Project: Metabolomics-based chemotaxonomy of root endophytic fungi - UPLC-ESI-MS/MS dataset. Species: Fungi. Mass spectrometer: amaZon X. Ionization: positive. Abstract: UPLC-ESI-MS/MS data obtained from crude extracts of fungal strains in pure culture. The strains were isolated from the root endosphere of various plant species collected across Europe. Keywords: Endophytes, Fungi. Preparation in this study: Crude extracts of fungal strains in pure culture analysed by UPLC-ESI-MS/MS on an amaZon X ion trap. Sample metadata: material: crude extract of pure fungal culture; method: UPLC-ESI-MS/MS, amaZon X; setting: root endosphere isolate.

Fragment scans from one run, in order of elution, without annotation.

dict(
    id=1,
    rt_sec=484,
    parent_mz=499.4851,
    msms=[(203.080, 12), (235.135, 56), (265.032, 10), (409.231, 8), (453.190, 40), (454.168, 9), (455.174, 100), (456.149, 24), (481.179, 37), (482.168, 14)]
)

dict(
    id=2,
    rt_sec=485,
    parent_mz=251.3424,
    msms=[(139.073, 60), (141.047, 43), (167.082, 37), (177.068, 28), (191.095, 31), (205.115, 49), (209.057, 80), (219.063, 100), (223.097, 42), (233.090, 100)]
)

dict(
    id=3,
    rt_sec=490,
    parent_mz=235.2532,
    msms=[(147.144, 21), (159.128, 85), (175.110, 30), (176.095, 31), (185.102, 20), (189.133, 66), (191.085, 100), (203.069, 63), (207.128, 25), (217.108, 21)]
)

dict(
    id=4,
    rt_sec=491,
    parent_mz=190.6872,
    msms=[(105.080, 17), (135.147, 100), (142.115, 53), (159.147, 46), (161.084, 89), (174.084, 55), (175.147, 45)]
)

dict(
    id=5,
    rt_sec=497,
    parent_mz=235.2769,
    msms=[(147.129, 28), (159.112, 77), (175.120, 33), (176.089, 32), (185.080, 16), (189.101, 59), (191.131, 100), (203.053, 53), (207.086, 23), (217.094, 24)]
)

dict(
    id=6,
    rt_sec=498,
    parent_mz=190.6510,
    msms=[(132.959, 75), (142.120, 68), (147.020, 18), (157.084, 61), (159.178, 57), (161.022, 100), (174.147, 42)]
)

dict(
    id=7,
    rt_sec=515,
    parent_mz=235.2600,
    msms=[(147.121, 48), (157.107, 44), (159.100, 100), (175.072, 85), (176.078, 39), (185.077, 56), (189.119, 74), (191.119, 80), (203.060, 58), (207.091, 29)]
)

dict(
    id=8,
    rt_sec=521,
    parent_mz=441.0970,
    msms=[(283.165, 19), (285.189, 17), (393.263, 26), (403.246, 23), (405.267, 25), (406.226, 12), (421.229, 100), (422.230, 34), (423.248, 62), (424.275, 12)]
)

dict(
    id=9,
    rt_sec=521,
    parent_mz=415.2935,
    msms=[(119.125, 81), (133.046, 26), (151.136, 8), (207.080, 22), (259.053, 11), (277.160, 9), (295.056, 17), (305.162, 9), (397.172, 100), (398.280, 17)]
)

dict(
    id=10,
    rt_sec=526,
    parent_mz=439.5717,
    msms=[(245.165, 11), (283.166, 50), (284.152, 16), (285.143, 37), (311.174, 14), (393.217, 28), (403.237, 23), (404.267, 11), (421.251, 100), (422.262, 27)]
)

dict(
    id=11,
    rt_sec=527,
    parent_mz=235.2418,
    msms=[(131.100, 41), (147.088, 44), (157.087, 43), (159.118, 100), (175.083, 71), (176.094, 50), (185.088, 55), (189.123, 95), (191.114, 91), (203.077, 67)]
)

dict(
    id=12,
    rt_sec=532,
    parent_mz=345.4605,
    msms=[(189.149, 11), (191.151, 21), (237.089, 13), (277.190, 13), (295.189, 69), (296.182, 19), (313.196, 42), (314.222, 9), (327.201, 100), (328.188, 25)]
)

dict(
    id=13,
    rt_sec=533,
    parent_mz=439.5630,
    msms=[(227.120, 11), (267.093, 9), (283.190, 20), (285.171, 35), (365.184, 10), (381.224, 10), (393.221, 22), (403.249, 23), (421.238, 100), (422.217, 28)]
)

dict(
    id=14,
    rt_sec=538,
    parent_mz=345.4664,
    msms=[(189.118, 15), (191.138, 17), (235.154, 9), (237.162, 10), (295.187, 67), (296.174, 17), (313.182, 38), (314.150, 9), (327.183, 100), (328.190, 19)]
)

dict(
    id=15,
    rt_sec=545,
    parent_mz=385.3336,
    msms=[(177.047, 33), (178.037, 5), (271.092, 60), (272.074, 10), (273.094, 25), (325.170, 6), (367.183, 100), (368.195, 29)]
)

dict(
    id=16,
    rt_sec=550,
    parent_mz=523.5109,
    msms=[(245.048, 17), (271.071, 15), (273.108, 10), (291.132, 7), (435.219, 15), (436.189, 5), (449.160, 14), (479.180, 100), (480.201, 23), (481.197, 7)]
)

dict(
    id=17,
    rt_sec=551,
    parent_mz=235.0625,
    msms=[(147.110, 35), (157.119, 30), (159.127, 100), (175.088, 46), (176.103, 35), (185.092, 39), (189.126, 60), (191.071, 87), (203.087, 58), (205.136, 28)]
)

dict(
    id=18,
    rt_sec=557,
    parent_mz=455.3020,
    msms=[(175.145, 8), (189.140, 5), (203.102, 9), (221.131, 10), (235.121, 100), (236.096, 17), (287.125, 5), (399.127, 6), (411.193, 6), (437.175, 13)]
)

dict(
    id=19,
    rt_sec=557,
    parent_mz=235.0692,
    msms=[(147.148, 44), (157.148, 38), (159.153, 100), (173.097, 35), (175.100, 64), (176.132, 34), (185.080, 57), (189.087, 76), (191.110, 72), (203.102, 70)]
)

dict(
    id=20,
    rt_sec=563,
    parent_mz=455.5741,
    msms=[(201.164, 19), (203.115, 10), (235.128, 100), (236.150, 10), (269.128, 11), (287.104, 11), (411.285, 10), (421.311, 18), (437.225, 25), (439.376, 28)]
)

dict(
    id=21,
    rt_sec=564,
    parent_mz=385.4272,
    msms=[(177.032, 30), (271.087, 23), (272.097, 5), (273.086, 10), (275.121, 3), (325.138, 3), (353.168, 3), (366.222, 5), (367.178, 100), (368.162, 10)]
)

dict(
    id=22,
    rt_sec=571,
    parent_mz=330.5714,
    msms=[(177.162, 21), (201.103, 21), (207.049, 40), (221.121, 21), (235.110, 24), (267.182, 19), (294.337, 31), (295.182, 80), (312.168, 83), (313.171, 100)]
)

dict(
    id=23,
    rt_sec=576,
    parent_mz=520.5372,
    msms=[(184.043, 100), (185.057, 9), (502.292, 83), (503.291, 21)]
)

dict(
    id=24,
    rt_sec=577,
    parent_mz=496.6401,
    msms=[(233.015, 4), (236.103, 13), (237.201, 3), (385.150, 6), (433.181, 3), (451.134, 6), (477.130, 5), (478.315, 100), (479.330, 44), (480.365, 3)]
)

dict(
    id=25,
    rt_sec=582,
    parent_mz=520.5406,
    msms=[(184.058, 77), (185.100, 3), (502.327, 100), (503.299, 27), (504.269, 4)]
)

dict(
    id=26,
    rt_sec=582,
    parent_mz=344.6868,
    msms=[(265.222, 10), (282.262, 43), (285.148, 10), (295.164, 34), (300.264, 100), (301.260, 23), (308.283, 11), (313.169, 30), (326.332, 50), (327.178, 47)]
)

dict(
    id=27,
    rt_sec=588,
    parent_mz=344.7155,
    msms=[(189.107, 22), (191.128, 27), (221.081, 18), (237.149, 20), (267.182, 18), (285.156, 17), (295.186, 73), (300.298, 35), (313.187, 82), (327.195, 100)]
)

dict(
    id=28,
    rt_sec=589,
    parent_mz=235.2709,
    msms=[(147.071, 24), (157.113, 38), (159.079, 98), (175.116, 66), (176.120, 37), (185.091, 47), (189.099, 84), (191.115, 100), (203.068, 69), (207.094, 29)]
)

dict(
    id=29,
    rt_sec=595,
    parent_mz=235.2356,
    msms=[(147.091, 32), (157.096, 53), (159.134, 100), (175.088, 58), (176.103, 33), (185.077, 35), (189.136, 89), (191.097, 86), (193.111, 28), (203.055, 48)]
)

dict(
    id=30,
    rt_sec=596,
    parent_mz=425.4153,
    msms=[(265.128, 9), (267.130, 8), (337.246, 9), (365.184, 9), (389.248, 44), (390.257, 13), (405.238, 11), (406.268, 11), (407.270, 100), (408.264, 26)]
)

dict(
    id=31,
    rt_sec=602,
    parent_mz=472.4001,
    msms=[(198.146, 18), (199.108, 4), (216.156, 100), (217.170, 13), (282.212, 6), (300.273, 6), (436.341, 6), (453.295, 5), (454.342, 36), (455.344, 11)]
)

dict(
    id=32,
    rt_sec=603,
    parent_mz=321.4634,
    msms=[(123.164, 22), (161.046, 10), (179.131, 98), (180.155, 11), (247.158, 11), (253.183, 20), (261.218, 18), (265.165, 100), (303.228, 97), (304.221, 14)]
)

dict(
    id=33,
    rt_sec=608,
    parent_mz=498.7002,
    msms=[(236.122, 12), (480.357, 100), (481.357, 32), (482.340, 7)]
)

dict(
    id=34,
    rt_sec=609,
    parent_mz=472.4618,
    msms=[(216.140, 62), (233.159, 12), (251.097, 14), (435.231, 18), (436.374, 13), (437.255, 17), (453.274, 100), (454.299, 70), (455.260, 43), (456.367, 16)]
)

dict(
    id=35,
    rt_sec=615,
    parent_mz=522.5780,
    msms=[(184.054, 100), (185.071, 6), (504.307, 85), (505.376, 25)]
)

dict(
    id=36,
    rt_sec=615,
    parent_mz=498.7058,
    msms=[(236.139, 9), (367.196, 2), (385.203, 15), (386.229, 4), (479.461, 3), (480.341, 100), (481.306, 29), (482.321, 6)]
)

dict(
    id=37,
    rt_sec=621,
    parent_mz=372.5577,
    msms=[(116.133, 68), (117.104, 10), (265.257, 5), (282.244, 34), (283.324, 10), (300.286, 100), (301.275, 18), (336.289, 7), (354.311, 32), (355.291, 10)]
)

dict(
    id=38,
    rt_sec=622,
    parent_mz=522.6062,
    msms=[(184.067, 98), (185.016, 7), (445.216, 27), (446.172, 8), (447.260, 6), (477.217, 21), (478.232, 11), (503.325, 7), (504.305, 100), (505.328, 22)]
)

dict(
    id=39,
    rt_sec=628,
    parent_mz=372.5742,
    msms=[(116.111, 73), (282.311, 35), (283.276, 67), (284.286, 10), (300.277, 100), (301.246, 11), (310.284, 9), (336.369, 12), (353.262, 13), (354.323, 41)]
)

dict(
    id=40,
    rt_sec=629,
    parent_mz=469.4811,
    msms=[(169.108, 10), (225.172, 9), (233.074, 13), (235.126, 100), (236.093, 11), (269.150, 11), (283.138, 26), (301.161, 41), (425.256, 24), (451.284, 13)]
)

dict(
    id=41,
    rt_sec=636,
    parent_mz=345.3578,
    msms=[(189.126, 19), (191.181, 22), (205.088, 11), (235.119, 15), (285.223, 13), (295.166, 87), (296.146, 19), (313.184, 38), (327.194, 100), (328.213, 21)]
)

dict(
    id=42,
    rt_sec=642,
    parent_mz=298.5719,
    msms=[(119.022, 18), (149.084, 16), (171.054, 20), (181.115, 19), (195.147, 60), (196.990, 26), (243.217, 22), (262.209, 18), (279.163, 100), (280.209, 24)]
)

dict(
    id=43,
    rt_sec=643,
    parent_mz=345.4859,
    msms=[(189.188, 19), (191.181, 32), (235.114, 21), (237.121, 20), (277.190, 17), (295.194, 96), (296.212, 20), (313.158, 57), (327.232, 100), (328.182, 23)]
)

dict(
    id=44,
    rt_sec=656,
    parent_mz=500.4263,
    msms=[(236.110, 9), (244.289, 6), (419.209, 23), (420.200, 6), (421.246, 14), (480.352, 13), (481.354, 16), (482.330, 100), (483.321, 36), (484.272, 6)]
)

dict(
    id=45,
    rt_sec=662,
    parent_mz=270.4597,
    msms=[(102.132, 33), (158.147, 100), (159.201, 4), (164.998, 5), (214.242, 6), (233.127, 8), (251.159, 15), (253.100, 4), (257.033, 4), (267.953, 4)]
)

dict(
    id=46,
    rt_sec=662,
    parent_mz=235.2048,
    msms=[(147.117, 38), (157.110, 32), (159.118, 100), (175.118, 53), (176.118, 25), (185.071, 54), (189.093, 100), (191.091, 85), (203.053, 66), (207.117, 23)]
)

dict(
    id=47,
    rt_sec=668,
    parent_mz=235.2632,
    msms=[(147.104, 25), (157.087, 30), (159.083, 100), (175.093, 49), (176.126, 36), (185.060, 40), (189.112, 54), (191.134, 70), (203.092, 55), (207.132, 36)]
)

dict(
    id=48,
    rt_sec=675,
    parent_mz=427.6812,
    msms=[(217.131, 12), (283.120, 12), (285.164, 44), (297.206, 15), (303.135, 26), (339.175, 12), (366.198, 20), (391.276, 17), (409.268, 100), (410.338, 36)]
)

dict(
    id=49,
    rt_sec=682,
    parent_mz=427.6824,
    msms=[(284.206, 12), (285.194, 20), (303.175, 38), (311.254, 25), (324.185, 17), (390.266, 21), (391.235, 16), (408.257, 100), (409.251, 96), (410.341, 30)]
)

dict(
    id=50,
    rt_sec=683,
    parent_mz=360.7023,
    msms=[(221.116, 4), (235.073, 4), (249.108, 3), (268.275, 100), (272.960, 3), (280.220, 3), (287.897, 3), (318.149, 2), (342.193, 7), (343.223, 5)]
)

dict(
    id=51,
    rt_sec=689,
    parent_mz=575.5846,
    msms=[(251.164, 41), (377.022, 40), (515.023, 59), (531.447, 74), (541.335, 41), (544.283, 52), (556.286, 100), (556.656, 45), (558.268, 85), (568.367, 44)]
)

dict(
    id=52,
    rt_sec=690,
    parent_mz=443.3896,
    msms=[(187.083, 17), (249.183, 91), (299.087, 37), (372.347, 19), (405.284, 23), (407.219, 27), (423.295, 100), (424.304, 45), (425.293, 96), (426.264, 23)]
)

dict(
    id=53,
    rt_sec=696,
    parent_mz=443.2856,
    msms=[(283.164, 19), (301.164, 49), (302.158, 13), (351.187, 14), (355.218, 20), (397.220, 31), (407.251, 21), (423.294, 18), (425.262, 100), (426.264, 36)]
)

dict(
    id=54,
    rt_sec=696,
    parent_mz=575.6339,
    msms=[(251.184, 51), (337.087, 43), (393.143, 100), (513.345, 40), (532.346, 39), (533.179, 46), (556.095, 42), (556.423, 60), (557.139, 83), (557.373, 52)]
)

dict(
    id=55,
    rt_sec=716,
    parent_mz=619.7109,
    msms=[(332.124, 25), (356.279, 26), (387.267, 26), (389.194, 100), (390.220, 32), (391.235, 58), (393.193, 46), (557.444, 26), (575.319, 28), (602.597, 24)]
)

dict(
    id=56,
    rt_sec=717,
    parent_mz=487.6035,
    msms=[(287.053, 82), (353.084, 54), (405.773, 68), (411.210, 71), (437.303, 60), (442.400, 100), (468.398, 90), (468.560, 72), (469.305, 63), (469.905, 59)]
)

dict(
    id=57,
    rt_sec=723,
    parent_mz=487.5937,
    msms=[(233.073, 100), (235.134, 36), (375.204, 27), (425.250, 50), (443.412, 22), (466.170, 25), (467.134, 68), (468.324, 26), (469.250, 33), (470.236, 25)]
)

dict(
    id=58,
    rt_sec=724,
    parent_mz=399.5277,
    msms=[(142.091, 9), (207.061, 5), (265.254, 8), (320.274, 4), (350.284, 100), (351.333, 18), (352.186, 4), (366.281, 5), (380.378, 17), (381.257, 11)]
)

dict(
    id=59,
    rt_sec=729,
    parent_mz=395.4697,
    msms=[(251.188, 25), (253.251, 14), (269.203, 33), (293.241, 40), (307.211, 18), (311.186, 86), (312.219, 16), (325.215, 19), (377.277, 100), (378.284, 25)]
)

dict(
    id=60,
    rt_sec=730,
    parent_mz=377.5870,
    msms=[(155.106, 16), (157.107, 79), (159.143, 100), (171.086, 93), (185.152, 18), (195.028, 18), (197.103, 38), (251.121, 26), (253.118, 44), (293.171, 52)]
)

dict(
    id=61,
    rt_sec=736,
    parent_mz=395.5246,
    msms=[(228.212, 58), (251.199, 18), (269.130, 27), (271.109, 13), (293.192, 39), (307.263, 13), (311.167, 61), (325.252, 17), (377.322, 100), (378.290, 24)]
)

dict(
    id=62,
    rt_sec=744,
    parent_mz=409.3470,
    msms=[(211.122, 62), (266.129, 18), (269.122, 33), (283.180, 56), (284.208, 19), (285.147, 67), (337.193, 21), (339.241, 34), (390.312, 44), (391.263, 100)]
)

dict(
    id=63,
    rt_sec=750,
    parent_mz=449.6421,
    msms=[(188.178, 48), (284.119, 37), (288.857, 45), (311.123, 46), (322.334, 62), (376.241, 40), (402.127, 78), (405.125, 100), (421.179, 41), (433.283, 56)]
)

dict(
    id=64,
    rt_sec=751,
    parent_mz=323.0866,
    msms=[(107.135, 6), (121.096, 9), (133.131, 6), (163.146, 6), (179.156, 11), (265.112, 8), (277.302, 5), (303.220, 8), (305.209, 100), (306.214, 11)]
)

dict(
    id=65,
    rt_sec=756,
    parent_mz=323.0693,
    msms=[(107.132, 9), (119.136, 8), (175.086, 8), (179.119, 35), (249.072, 10), (261.213, 9), (265.166, 30), (303.232, 39), (305.232, 100), (306.306, 8)]
)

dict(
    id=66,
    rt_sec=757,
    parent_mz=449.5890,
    msms=[(319.252, 68), (348.269, 45), (402.106, 38), (403.252, 100), (404.125, 45), (405.230, 63), (430.311, 42), (431.084, 66), (431.273, 53), (433.231, 71)]
)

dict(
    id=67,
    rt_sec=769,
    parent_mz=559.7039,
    msms=[(346.900, 100), (418.240, 37), (421.178, 53), (469.428, 46), (478.553, 54), (484.210, 95), (514.054, 37), (517.167, 49), (532.303, 42), (542.773, 38)]
)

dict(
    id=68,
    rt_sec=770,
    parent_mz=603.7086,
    msms=[(393.205, 46), (494.487, 34), (531.096, 71), (559.438, 100), (561.290, 79), (583.199, 36), (584.356, 41), (585.172, 36), (585.544, 57), (586.361, 87)]
)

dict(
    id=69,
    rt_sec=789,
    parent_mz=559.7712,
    msms=[(172.991, 23), (271.178, 29), (305.053, 28), (356.116, 71), (409.365, 34), (442.460, 19), (497.335, 36), (519.117, 34), (525.336, 57), (541.366, 100)]
)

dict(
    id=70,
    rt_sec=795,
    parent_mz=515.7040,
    msms=[(395.292, 100), (396.337, 29), (397.159, 6), (411.264, 8), (427.232, 6), (428.197, 6), (435.315, 26), (436.335, 5), (471.432, 6), (496.304, 4)]
)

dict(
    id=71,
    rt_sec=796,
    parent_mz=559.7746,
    msms=[(216.116, 28), (251.062, 100), (332.305, 26), (358.366, 34), (515.239, 78), (516.203, 31), (517.220, 38), (541.396, 44), (542.461, 39), (543.351, 31)]
)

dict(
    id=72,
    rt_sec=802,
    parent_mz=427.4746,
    msms=[(283.106, 19), (285.140, 32), (301.179, 13), (303.151, 15), (379.253, 14), (381.296, 12), (407.319, 42), (408.295, 19), (409.282, 100), (410.283, 20)]
)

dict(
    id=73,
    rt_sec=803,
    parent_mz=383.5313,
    msms=[(229.046, 26), (336.239, 30), (340.131, 28), (340.828, 43), (341.154, 100), (355.352, 32), (360.959, 30), (361.320, 43), (363.280, 51), (364.235, 55)]
)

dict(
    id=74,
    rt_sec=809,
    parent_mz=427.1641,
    msms=[(283.111, 21), (285.135, 18), (301.170, 22), (303.197, 14), (379.255, 27), (391.313, 20), (407.258, 100), (408.279, 24), (409.256, 96), (410.292, 24)]
)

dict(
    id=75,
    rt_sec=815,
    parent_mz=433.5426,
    msms=[(265.991, 44), (334.930, 63), (361.140, 4), (413.209, 100), (413.657, 84), (415.119, 99), (417.272, 40)]
)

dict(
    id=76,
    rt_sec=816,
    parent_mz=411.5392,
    msms=[(191.095, 9), (229.139, 7), (269.169, 30), (270.135, 7), (271.165, 11), (287.156, 14), (341.179, 8), (353.252, 100), (354.271, 36), (393.291, 15)]
)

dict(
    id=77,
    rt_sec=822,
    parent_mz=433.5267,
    msms=[(310.113, 25), (322.178, 14), (336.247, 12), (385.078, 9), (395.334, 34), (396.169, 9), (413.345, 100), (414.358, 41), (415.283, 16), (423.147, 11)]
)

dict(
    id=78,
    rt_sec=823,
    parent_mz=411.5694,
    msms=[(191.086, 9), (229.107, 9), (269.200, 18), (285.160, 9), (341.259, 10), (353.239, 100), (354.225, 23), (392.113, 6), (393.278, 21), (395.276, 7)]
)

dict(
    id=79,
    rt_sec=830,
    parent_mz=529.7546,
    msms=[(251.101, 100), (411.297, 41), (471.374, 37), (483.092, 32), (485.233, 45), (487.217, 55), (499.298, 27), (510.414, 41), (511.336, 26), (513.348, 37)]
)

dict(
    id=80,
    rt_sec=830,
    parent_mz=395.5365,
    msms=[(241.154, 11), (251.178, 21), (268.147, 25), (269.174, 41), (293.178, 44), (307.170, 15), (311.197, 100), (325.229, 19), (377.308, 75), (378.296, 19)]
)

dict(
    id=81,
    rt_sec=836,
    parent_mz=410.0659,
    msms=[(189.071, 23), (229.115, 11), (283.173, 25), (284.205, 11), (285.139, 100), (286.173, 15), (339.192, 37), (353.257, 10), (391.316, 22), (392.299, 14)]
)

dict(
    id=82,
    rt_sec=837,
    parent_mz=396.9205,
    msms=[(269.237, 50), (293.191, 28), (294.225, 13), (307.147, 25), (311.209, 100), (312.176, 23), (325.215, 19), (326.171, 15), (377.328, 100), (378.271, 34)]
)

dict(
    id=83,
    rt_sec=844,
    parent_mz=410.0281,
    msms=[(189.048, 18), (190.082, 17), (269.189, 23), (283.121, 53), (284.149, 30), (285.132, 100), (339.214, 24), (353.187, 50), (391.212, 45), (393.275, 31)]
)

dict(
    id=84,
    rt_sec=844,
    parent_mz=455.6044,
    msms=[(163.133, 8), (259.166, 17), (312.306, 7), (313.310, 10), (342.148, 13), (383.211, 9), (411.331, 100), (429.234, 7), (436.286, 22), (437.353, 16)]
)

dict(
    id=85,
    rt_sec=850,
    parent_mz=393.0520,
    msms=[(149.006, 43), (167.003, 16), (267.128, 25), (268.156, 100), (269.186, 35), (278.874, 12), (279.095, 11), (309.178, 19), (335.237, 21), (375.301, 18)]
)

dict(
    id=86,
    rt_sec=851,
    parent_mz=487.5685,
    msms=[(190.099, 8), (267.162, 8), (273.161, 13), (274.066, 43), (275.054, 100), (276.094, 13), (410.317, 9), (432.252, 5), (445.441, 6), (447.365, 7)]
)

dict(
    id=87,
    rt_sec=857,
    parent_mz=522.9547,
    msms=[(268.334, 3), (270.337, 74), (271.318, 10), (296.351, 7), (298.359, 100), (299.040, 3), (299.337, 20), (300.366, 4)]
)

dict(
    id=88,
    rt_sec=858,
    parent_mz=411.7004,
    msms=[(189.165, 5), (251.126, 4), (267.151, 5), (268.156, 8), (269.139, 14), (309.223, 6), (335.294, 6), (375.299, 4), (393.270, 100), (394.281, 25)]
)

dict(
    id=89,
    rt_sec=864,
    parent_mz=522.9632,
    msms=[(251.057, 8), (255.207, 13), (268.319, 6), (270.339, 74), (271.301, 17), (298.312, 100), (299.368, 21), (465.363, 6), (479.351, 6), (503.245, 6)]
)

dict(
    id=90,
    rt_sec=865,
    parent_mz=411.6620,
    msms=[(190.049, 7), (251.216, 7), (267.141, 10), (268.164, 6), (269.147, 12), (283.197, 22), (290.071, 5), (335.243, 9), (393.280, 100), (394.213, 8)]
)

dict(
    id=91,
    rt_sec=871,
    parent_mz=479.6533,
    msms=[(197.067, 100), (227.189, 7), (417.335, 7), (433.165, 7), (458.730, 7), (459.299, 16), (460.024, 8), (460.274, 19), (461.289, 13), (462.382, 7)]
)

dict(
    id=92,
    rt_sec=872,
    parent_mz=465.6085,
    msms=[(141.050, 8), (165.089, 12), (207.067, 34), (209.071, 27), (233.086, 23), (251.090, 100), (252.123, 9), (265.226, 10), (447.311, 24), (448.325, 8)]
)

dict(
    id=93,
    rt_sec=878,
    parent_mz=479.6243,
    msms=[(197.061, 100), (198.088, 16), (239.108, 19), (265.250, 13), (339.272, 20), (405.398, 13), (433.335, 18), (457.801, 17), (460.209, 19), (461.260, 15)]
)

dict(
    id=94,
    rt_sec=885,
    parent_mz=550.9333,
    msms=[(177.065, 4), (283.144, 5), (297.232, 4), (298.355, 53), (299.373, 10), (341.279, 7), (385.263, 5), (504.177, 4), (531.363, 7), (535.376, 100)]
)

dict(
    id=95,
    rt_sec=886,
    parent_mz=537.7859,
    msms=[(197.074, 17), (198.077, 3), (213.098, 9), (255.108, 100), (256.165, 12), (425.312, 29), (426.254, 3), (427.345, 32), (491.372, 45), (492.374, 13)]
)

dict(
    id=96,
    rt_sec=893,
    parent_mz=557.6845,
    msms=[(273.059, 100), (274.024, 10), (311.205, 7), (371.212, 10), (447.387, 5), (538.229, 7), (538.440, 8), (539.402, 11), (540.284, 11), (541.397, 9)]
)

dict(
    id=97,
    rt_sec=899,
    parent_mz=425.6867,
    msms=[(191.090, 20), (283.214, 19), (285.104, 13), (315.140, 29), (363.275, 17), (381.245, 21), (391.317, 36), (407.308, 39), (408.295, 17), (409.298, 100)]
)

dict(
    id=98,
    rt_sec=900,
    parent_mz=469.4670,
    msms=[(235.054, 47), (283.195, 83), (328.180, 81), (339.178, 53), (401.241, 52), (407.259, 77), (419.314, 43), (434.352, 54), (451.311, 100), (452.244, 63)]
)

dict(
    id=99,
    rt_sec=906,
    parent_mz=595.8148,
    msms=[(213.079, 6), (255.121, 29), (256.091, 4), (271.108, 16), (272.138, 3), (273.135, 2), (313.154, 100), (314.198, 18), (315.170, 3)]
)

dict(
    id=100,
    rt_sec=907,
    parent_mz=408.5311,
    msms=[(226.162, 27), (268.207, 27), (308.215, 22), (350.262, 100), (351.225, 38), (364.241, 34), (366.308, 85), (367.323, 37), (380.239, 47), (390.303, 32)]
)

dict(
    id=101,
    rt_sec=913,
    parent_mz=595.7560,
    msms=[(213.121, 2), (255.128, 22), (256.113, 3), (271.084, 17), (272.179, 2), (313.150, 100), (314.167, 15), (315.200, 4)]
)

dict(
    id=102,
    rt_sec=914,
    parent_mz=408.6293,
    msms=[(226.114, 40), (268.165, 31), (283.156, 49), (350.277, 100), (364.300, 39), (366.314, 98), (380.260, 39), (381.278, 46), (390.293, 53), (391.326, 61)]
)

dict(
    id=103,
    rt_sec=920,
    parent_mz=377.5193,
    msms=[(183.145, 10), (251.160, 36), (252.145, 9), (253.199, 17), (269.243, 10), (283.243, 19), (293.204, 100), (294.193, 17), (297.228, 14), (307.224, 16)]
)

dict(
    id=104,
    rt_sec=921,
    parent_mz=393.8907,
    msms=[(199.093, 9), (211.120, 8), (251.172, 8), (267.208, 22), (268.167, 100), (269.149, 35), (270.159, 7), (309.168, 6), (335.222, 13), (375.277, 6)]
)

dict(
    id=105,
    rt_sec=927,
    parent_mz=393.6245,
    msms=[(199.113, 11), (211.096, 9), (215.128, 5), (251.176, 7), (267.091, 23), (268.139, 100), (269.144, 38), (270.134, 5), (335.297, 13), (336.258, 4)]
)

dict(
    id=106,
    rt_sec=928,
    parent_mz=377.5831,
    msms=[(183.100, 16), (213.162, 13), (227.088, 12), (251.132, 73), (253.172, 35), (283.193, 23), (293.168, 100), (294.171, 31), (297.272, 17), (307.163, 22)]
)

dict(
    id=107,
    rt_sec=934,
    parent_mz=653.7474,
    msms=[(271.142, 8), (313.190, 31), (314.182, 7), (317.055, 4), (317.250, 5), (329.181, 20), (330.154, 3), (371.212, 100), (372.227, 16), (373.182, 6)]
)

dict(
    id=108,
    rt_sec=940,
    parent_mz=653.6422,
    msms=[(271.114, 11), (313.175, 30), (314.219, 5), (317.210, 12), (329.182, 31), (330.200, 3), (339.131, 4), (371.225, 100), (372.219, 20), (373.189, 5)]
)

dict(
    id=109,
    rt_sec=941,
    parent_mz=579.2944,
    msms=[(239.209, 8), (297.156, 48), (321.156, 9), (463.275, 9), (467.271, 11), (519.352, 100), (520.377, 34), (521.389, 13), (533.345, 8), (577.395, 13)]
)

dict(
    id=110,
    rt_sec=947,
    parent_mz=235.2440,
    msms=[(147.125, 42), (157.102, 39), (159.100, 100), (175.121, 53), (176.072, 28), (185.056, 46), (189.115, 97), (191.124, 81), (203.104, 60), (207.078, 34)]
)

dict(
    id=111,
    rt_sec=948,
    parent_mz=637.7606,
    msms=[(295.141, 7), (297.110, 12), (355.172, 40), (356.200, 9), (519.406, 22), (520.407, 8), (535.233, 6), (577.420, 100), (578.415, 34), (579.390, 8)]
)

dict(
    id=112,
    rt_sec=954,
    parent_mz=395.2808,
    msms=[(251.150, 14), (268.185, 16), (269.138, 100), (270.156, 18), (271.161, 16), (293.154, 13), (307.237, 13), (311.189, 40), (325.254, 14), (377.273, 38)]
)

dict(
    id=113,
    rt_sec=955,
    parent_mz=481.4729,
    msms=[(325.230, 14), (326.201, 2), (355.190, 100), (356.187, 24), (453.328, 5), (465.431, 2)]
)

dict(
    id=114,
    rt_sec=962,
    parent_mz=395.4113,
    msms=[(251.162, 24), (268.125, 30), (269.134, 100), (271.105, 16), (293.170, 21), (311.180, 48), (325.258, 14), (337.263, 15), (375.269, 14), (377.268, 60)]
)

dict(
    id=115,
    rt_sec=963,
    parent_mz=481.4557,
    msms=[(239.122, 25), (283.153, 66), (325.248, 12), (339.215, 11), (355.208, 100), (356.130, 20), (453.270, 11), (458.778, 25), (459.318, 29), (465.298, 38)]
)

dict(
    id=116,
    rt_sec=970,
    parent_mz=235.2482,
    msms=[(147.097, 35), (157.121, 40), (159.101, 100), (175.093, 77), (176.099, 41), (185.098, 53), (189.108, 85), (191.093, 59), (203.058, 62), (207.087, 28)]
)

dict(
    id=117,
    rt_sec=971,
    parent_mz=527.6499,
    msms=[(199.040, 5), (327.164, 11), (353.301, 6), (355.237, 6), (371.318, 6), (383.249, 100), (384.283, 27), (411.325, 7), (509.384, 37), (510.413, 16)]
)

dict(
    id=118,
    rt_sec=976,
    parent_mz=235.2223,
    msms=[(147.107, 22), (157.080, 28), (159.112, 100), (175.096, 42), (176.078, 35), (185.062, 43), (189.106, 77), (191.116, 73), (203.071, 46), (207.110, 29)]
)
